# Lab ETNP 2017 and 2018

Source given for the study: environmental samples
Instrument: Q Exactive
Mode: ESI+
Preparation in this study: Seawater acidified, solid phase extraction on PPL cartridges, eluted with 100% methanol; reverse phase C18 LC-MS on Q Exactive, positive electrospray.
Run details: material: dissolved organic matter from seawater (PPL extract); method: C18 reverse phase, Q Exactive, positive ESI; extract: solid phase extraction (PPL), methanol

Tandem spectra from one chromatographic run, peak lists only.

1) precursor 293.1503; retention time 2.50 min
293.1518=100%
276.1238=3%
275.1388=9%
275.1024=5%
261.1357=6%
249.1596=2%
248.1273=2%
247.1452=5%
247.1062=2%
233.1297=2%
233.0918=1%
206.1177=11%
192.1011=1%
187.1116=1%

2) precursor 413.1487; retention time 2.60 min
396.1306=72%
395.1419=100%
378.1212=90%
377.1271=68%
350.1241=47%
349.1300=58%
349.0927=48%
332.1142=55%
331.1183=59%
317.1043=46%
271.0972=53%
243.1001=55%
229.0861=46%
175.0755=46%

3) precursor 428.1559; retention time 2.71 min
428.1507=67%
411.1263=67%
410.1432=31%
396.1344=29%
393.1571=34%
393.1152=100%
375.1051=62%
365.1232=53%
347.1504=29%
347.1122=64%
329.1388=27%
329.1022=34%
301.1067=35%
215.1066=27%

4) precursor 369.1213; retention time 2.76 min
369.1174=86%
352.1414=71%
351.1541=100%
351.1123=91%
337.1402=61%
333.1352=53%
333.0970=47%
305.1028=67%
287.1285=51%
259.0946=50%
217.0856=51%
201.0908=47%
189.0908=48%
157.1013=48%

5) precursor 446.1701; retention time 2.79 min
429.1381=34%
411.1304=100%
393.1173=79%
383.1340=40%
379.1035=33%
375.1451=33%
365.1232=74%
351.1079=50%
347.1130=57%
337.1283=37%
333.0972=47%
315.0870=35%
305.1010=36%
287.0912=37%

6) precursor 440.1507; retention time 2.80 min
440.1458=76%
423.1767=46%
423.1245=73%
422.1444=100%
408.1292=59%
405.1573=74%
405.1113=91%
404.1362=51%
390.1216=51%
387.1067=48%
377.1247=83%
362.1264=48%
359.1111=56%
344.1147=47%

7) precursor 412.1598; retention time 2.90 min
395.1331=95%
394.1507=78%
380.1367=35%
377.1217=100%
376.1402=40%
362.1240=32%
359.1477=33%
359.1118=43%
349.1302=53%
334.1284=35%
331.1183=52%
320.1140=34%
303.1234=32%
271.0976=29%

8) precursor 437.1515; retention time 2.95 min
437.1465=100%
419.1841=22%
419.1347=46%
405.1673=16%
405.1201=22%
401.1222=22%
391.1436=18%
387.1141=14%
373.1299=27%
359.1205=22%
355.1194=14%
345.1373=14%
313.1085=15%
239.1062=14%

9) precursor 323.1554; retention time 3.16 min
306.1346=46%
305.1460=97%
305.1065=58%
291.1341=100%
277.1093=57%
259.1310=45%
259.0952=56%
231.0989=44%
217.0853=53%
189.0905=55%
185.0955=47%
173.0965=54%
171.1170=45%
157.1010=50%

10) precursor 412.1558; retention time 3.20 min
412.1506=48%
395.1292=76%
394.1479=69%
380.1324=39%
377.1609=64%
377.1232=100%
362.1250=34%
359.1513=47%
359.1116=37%
349.1292=57%
334.1296=44%
331.1546=39%
331.1173=60%
313.1433=35%

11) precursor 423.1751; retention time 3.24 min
423.1710=100%
405.1641=52%
405.1194=31%
391.1519=40%
387.1483=33%
359.1540=25%
359.1098=23%
345.1370=29%
341.1388=32%
331.1205=25%
327.1244=26%
313.1080=25%
299.1280=31%
285.1128=28%

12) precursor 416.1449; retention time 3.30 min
399.1204=54%
381.1560=93%
381.1169=100%
363.1446=68%
363.1068=54%
353.1234=82%
335.1497=77%
335.1125=82%
321.0973=62%
317.1385=61%
303.1231=58%
303.0866=44%
275.1282=50%
275.0918=52%

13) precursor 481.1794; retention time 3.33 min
481.1745=100%
463.1683=33%
449.1511=32%
431.1415=22%
417.1628=25%
413.1282=17%
403.1415=18%
385.1283=27%
357.1341=23%
339.1236=23%
325.1081=21%
239.1070=16%
237.0912=16%
95.0491=18%

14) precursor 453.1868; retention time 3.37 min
453.1907=100%
435.1814=81%
435.1297=68%
421.1622=65%
417.1601=55%
403.1503=64%
389.1659=63%
371.1525=80%
329.1397=55%
311.1278=64%
297.1120=68%
269.1170=50%
255.1027=51%
213.0914=57%

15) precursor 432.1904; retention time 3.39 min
397.1553=100%
397.1109=51%
379.1397=95%
369.1582=55%
365.1248=57%
351.1447=75%
351.1074=63%
337.1280=75%
337.0912=58%
333.1335=64%
323.1129=58%
319.1180=90%
301.1076=52%
291.1228=54%

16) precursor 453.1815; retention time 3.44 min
435.1768=89%
421.1620=80%
417.1586=64%
403.1475=100%
389.1681=65%
375.1515=59%
371.1518=67%
357.1355=75%
343.1191=70%
329.1367=56%
329.1035=54%
297.1123=57%
269.1176=55%
227.1074=53%

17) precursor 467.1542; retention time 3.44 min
467.1509=100%
449.1374=30%
435.1266=22%
431.1237=16%
417.1169=17%
403.1363=22%
389.1208=21%
371.1104=21%
343.1188=17%
311.1278=18%
297.1120=20%
283.0966=18%
251.1075=17%
197.0970=17%

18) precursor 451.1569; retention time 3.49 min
451.1593=100%
433.1469=34%
419.1831=13%
419.1357=16%
405.1566=15%
401.1240=15%
391.1418=13%
387.1462=19%
373.1292=14%
355.1187=14%
341.1383=16%
327.1223=13%
239.1072=12%
201.0913=12%

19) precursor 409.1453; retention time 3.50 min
409.1495=100%
391.1378=43%
377.1273=20%
373.1254=22%
363.1458=23%
345.1340=28%
331.1191=25%
313.1075=23%
303.1237=26%
299.1279=25%
285.1129=26%
271.1335=21%
257.1169=22%
215.1066=21%

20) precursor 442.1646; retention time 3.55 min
425.1367=43%
407.1722=53%
407.1331=100%
389.1650=45%
389.1159=47%
379.1379=49%
361.1655=36%
361.1278=62%
347.1127=58%
343.1546=35%
329.1389=36%
329.1017=47%
315.1231=35%
301.1073=42%

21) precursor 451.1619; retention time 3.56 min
451.1642=100%
433.1453=30%
419.1371=22%
405.1555=13%
387.1436=17%
373.1275=20%
369.1324=13%
355.1156=15%
327.1231=15%
313.1080=13%
309.1119=12%
299.1290=13%
281.1170=17%
239.1069=14%

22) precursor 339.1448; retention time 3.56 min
339.1481=100%
321.1349=82%
303.1228=59%
293.1392=57%
275.1282=94%
261.1128=59%
257.1176=50%
243.1016=51%
233.1169=47%
229.1222=54%
215.1072=66%
201.0909=53%
173.0961=57%
145.1012=48%

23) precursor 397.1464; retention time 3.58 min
397.1520=100%
379.1371=83%
365.1297=51%
361.1252=54%
347.1137=50%
333.1339=69%
319.1180=68%
301.1070=70%
273.1124=78%
255.1014=53%
245.1173=50%
231.1009=51%
227.1073=52%
213.0912=52%

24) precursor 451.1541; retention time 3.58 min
433.2090=51%
433.1459=97%
419.1359=84%
387.1439=65%
373.1269=53%
355.1207=60%
341.1408=58%
327.1249=100%
309.1142=59%
295.0987=59%
281.1190=57%
267.1020=61%
253.1234=51%
227.1068=54%

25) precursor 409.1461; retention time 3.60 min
409.1492=100%
391.1887=22%
391.1358=34%
377.1265=22%
363.1446=23%
345.1338=32%
331.1187=25%
313.1071=24%
303.1235=22%
299.1280=24%
285.1125=31%
257.1166=25%
243.1012=21%
215.1066=19%

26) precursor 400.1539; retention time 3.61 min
383.1290=9%
365.1605=13%
365.1228=14%
347.1492=9%
337.1284=11%
319.1544=8%
319.1174=8%
305.1024=8%
301.1436=7%
287.1279=6%
277.1074=7%
259.0964=6%
161.0809=9%
117.0546=100%

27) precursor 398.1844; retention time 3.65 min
398.1835=29%
381.1560=78%
363.1440=100%
345.1331=54%
335.1489=53%
321.1344=23%
320.1144=24%
317.1384=54%
303.1229=29%
299.1277=28%
289.1434=27%
285.1125=27%
271.1331=24%
257.1172=28%

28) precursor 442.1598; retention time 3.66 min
425.1445=53%
407.1718=72%
407.1251=100%
389.1643=64%
389.1137=48%
379.1361=65%
375.1028=49%
361.1657=50%
361.1277=64%
347.1498=44%
347.1126=57%
343.1538=48%
329.1389=46%
329.1016=63%

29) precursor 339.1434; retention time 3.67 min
339.1462=83%
321.1340=92%
303.1230=78%
293.1392=70%
275.1280=99%
261.1126=72%
243.1016=69%
233.1165=75%
229.1226=55%
219.1012=64%
215.1068=100%
201.0909=69%
187.1117=59%
173.0962=87%

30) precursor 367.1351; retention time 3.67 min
367.1390=100%
349.1291=57%
331.1545=39%
321.1342=37%
303.1595=36%
303.1233=57%
289.1076=45%
261.1118=45%
257.1172=37%
243.1019=41%
229.1222=36%
215.1070=46%
201.0912=37%
173.0961=38%
